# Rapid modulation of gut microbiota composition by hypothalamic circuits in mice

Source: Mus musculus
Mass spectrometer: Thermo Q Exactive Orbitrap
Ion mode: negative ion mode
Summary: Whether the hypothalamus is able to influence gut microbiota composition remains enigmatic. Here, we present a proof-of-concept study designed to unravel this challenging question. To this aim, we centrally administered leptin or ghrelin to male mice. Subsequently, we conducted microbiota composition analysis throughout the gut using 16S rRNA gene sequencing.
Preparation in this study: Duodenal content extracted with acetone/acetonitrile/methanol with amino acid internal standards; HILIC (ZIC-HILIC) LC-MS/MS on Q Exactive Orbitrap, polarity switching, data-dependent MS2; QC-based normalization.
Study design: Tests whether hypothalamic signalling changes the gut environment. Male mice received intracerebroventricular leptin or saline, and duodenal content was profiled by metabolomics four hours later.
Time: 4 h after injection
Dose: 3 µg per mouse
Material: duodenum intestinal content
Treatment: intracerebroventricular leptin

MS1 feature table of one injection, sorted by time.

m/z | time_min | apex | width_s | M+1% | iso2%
144.0677 | 3.45 | 5.4e5 | 16 | - | -
71.0139 | 3.45 | 2.1e5 | 19 | - | -
224.0335 | 3.45 | 1.4e5 | 10 | - | -
189.0543 | 3.45 | 1.1e5 | 13 | - | -
147.0675 | 3.45 | 4.4e4 | 32 | - | -
131.0361 | 3.51 | 4.0e5 | 19 | - | -
116.0366 | 3.51 | 2.2e5 | 29 | - | -
170.0470 | 3.51 | 2.1e5 | 13 | - | -
263.0382 | 3.51 | 1.5e5 | 10 | - | -
276.9886 | 3.51 | 1.3e5 | 10 | - | -
278.9857 | 3.51 | 5.3e4 | 20 | - | -
203.9978 | 3.51 | 4.3e4 | 16 | - | -
90.9865 | 3.51 | 3.7e4 | 26 | - | -
251.0521 | 3.56 | 7.5e5 | 16 | - | -
699.4992 | 3.56 | 4.9e5 | 39 | 42 | -
239.0775 | 3.56 | 4.8e5 | 13 | - | -
113.0257 | 3.56 | 1.4e5 | 33 | - | -
247.0629 | 3.56 | 7.6e4 | 29 | - | -
492.2269 | 3.56 | 7.5e4 | 13 | - | -
507.2049 | 3.56 | 6.3e4 | 10 | - | -
218.1038 | 3.56 | 3.9e4 | 29 | - | -
115.9220 | 3.56 | 3.8e4 | 68 | - | -
453.2869 | 3.56 | 3.6e4 | 26 | - | -
399.1664 | 3.56 | 3.3e4 | 13 | - | -
254.0154 | 3.62 | 8.3e5 | 20 | 6 | -
221.0129 | 3.62 | 4.8e5 | 33 | - | -
414.0649 | 3.62 | 2.3e5 | 16 | - | -
268.0308 | 3.62 | 2.0e5 | 20 | - | -
187.0428 | 3.62 | 1.1e5 | 29 | - | -
236.0052 | 3.62 | 9.9e4 | 16 | - | -
267.0831 | 3.62 | 9.1e4 | 13 | - | -
204.0885 | 3.62 | 8.4e4 | 16 | - | -
172.0275 | 3.62 | 7.6e4 | 49 | - | -
341.1835 | 3.62 | 6.6e4 | 13 | - | -
138.8614 | 3.62 | 5.9e4 | 33 | - | -
136.0528 | 3.62 | 5.1e4 | 33 | - | -
90.9928 | 3.62 | 4.0e4 | 26 | - | -
154.0270 | 3.62 | 3.6e4 | 52 | - | -
116.0083 | 3.62 | 3.2e4 | 26 | - | -
91.0225 | 3.62 | 3.2e4 | 55 | - | -
300.1563 | 3.62 | 2.7e4 | 20 | - | -
134.8663 | 3.67 | 7.2e5 | 45 | - | -
671.4661 | 3.67 | 4.8e5 | 36 | 42 | 14
498.3044 | 3.67 | 4.2e5 | 13 | - | -
265.0675 | 3.67 | 3.8e5 | 13 | - | -
136.8644 | 3.67 | 3.3e5 | 42 | - | -
330.0242 | 3.67 | 2.8e5 | 16 | - | -
392.1422 | 3.67 | 1.5e5 | 13 | - | -
365.1320 | 3.67 | 1.5e5 | 16 | - | -
485.1655 | 3.67 | 1.4e5 | 16 | - | -
329.1465 | 3.67 | 1.3e5 | 13 | - | -
850.3698 | 3.67 | 1.1e5 | 20 | 40 | -
286.0413 | 3.67 | 8.7e4 | 20 | - | -
762.4972 | 3.67 | 6.8e4 | 29 | - | -
734.4632 | 3.67 | 5.5e4 | 13 | - | -
226.0576 | 3.67 | 4.7e4 | 23 | - | -
142.9250 | 3.67 | 2.4e4 | 16 | - | -
232.0652 | 3.72 | 6.7e5 | 16 | 10 | -
150.0363 | 3.72 | 4.1e5 | 16 | - | -
148.0251 | 3.72 | 3.1e5 | 16 | - | -
182.9980 | 3.72 | 2.9e5 | 84 | - | -
296.0810 | 3.72 | 2.4e5 | 16 | - | -
88.0411 | 3.72 | 2.1e5 | 13 | - | -
217.0835 | 3.72 | 2.1e5 | 16 | - | -
229.0061 | 3.72 | 2.0e5 | 45 | - | -
192.0345 | 3.72 | 1.7e5 | 20 | - | -
280.0785 | 3.72 | 1.7e5 | 13 | - | -
367.0933 | 3.72 | 1.7e5 | 16 | - | -
302.1359 | 3.72 | 1.6e5 | 13 | - | -
182.9780 | 3.72 | 1.3e5 | 133 | - | -
246.0984 | 3.72 | 1.0e5 | 13 | - | -
176.0033 | 3.72 | 9.8e4 | 23 | - | -
153.0316 | 3.72 | 6.0e4 | 45 | - | -
205.0721 | 3.72 | 5.8e4 | 23 | - | -
333.0287 | 3.72 | 5.5e4 | 23 | - | -
717.4738 | 3.72 | 5.4e4 | 29 | - | -
194.9896 | 3.72 | 4.5e4 | 62 | - | -
124.0416 | 3.72 | 3.2e4 | 23 | - | -
304.0973 | 3.78 | 4.3e5 | 16 | 10 | 28
181.9960 | 3.78 | 7.0e4 | 13 | - | -
314.1721 | 3.78 | 4.0e4 | 19 | - | -
257.0784 | 3.78 | 3.4e4 | 20 | - | -
340.0742 | 3.83 | 1.3e5 | 16 | - | -
803.3969 | 3.83 | 9.1e4 | 19 | - | -
229.0096 | 3.83 | 7.4e4 | 19 | - | -
284.1615 | 3.83 | 7.1e4 | 13 | - | -
335.1352 | 3.83 | 6.3e4 | 36 | - | -
400.1841 | 3.83 | 5.3e4 | 13 | - | -
237.0441 | 3.83 | 5.0e4 | 13 | - | -
342.0707 | 3.83 | 4.4e4 | 13 | - | -
403.1611 | 3.83 | 3.4e4 | 16 | - | -
179.0574 | 3.83 | 3.2e4 | 26 | - | -
134.0373 | 3.83 | 3.1e4 | 23 | - | -
258.9914 | 3.89 | 1.6e5 | 23 | - | -
499.2540 | 3.89 | 1.1e5 | 23 | - | -
403.3062 | 3.89 | 2.4e4 | 36 | - | -
501.2870 | 3.94 | 6.6e5 | 29 | 17 | -
182.9815 | 3.94 | 3.4e5 | 58 | - | -
194.9976 | 3.94 | 2.5e5 | 16 | - | -
201.0235 | 3.94 | 2.3e5 | 16 | - | -
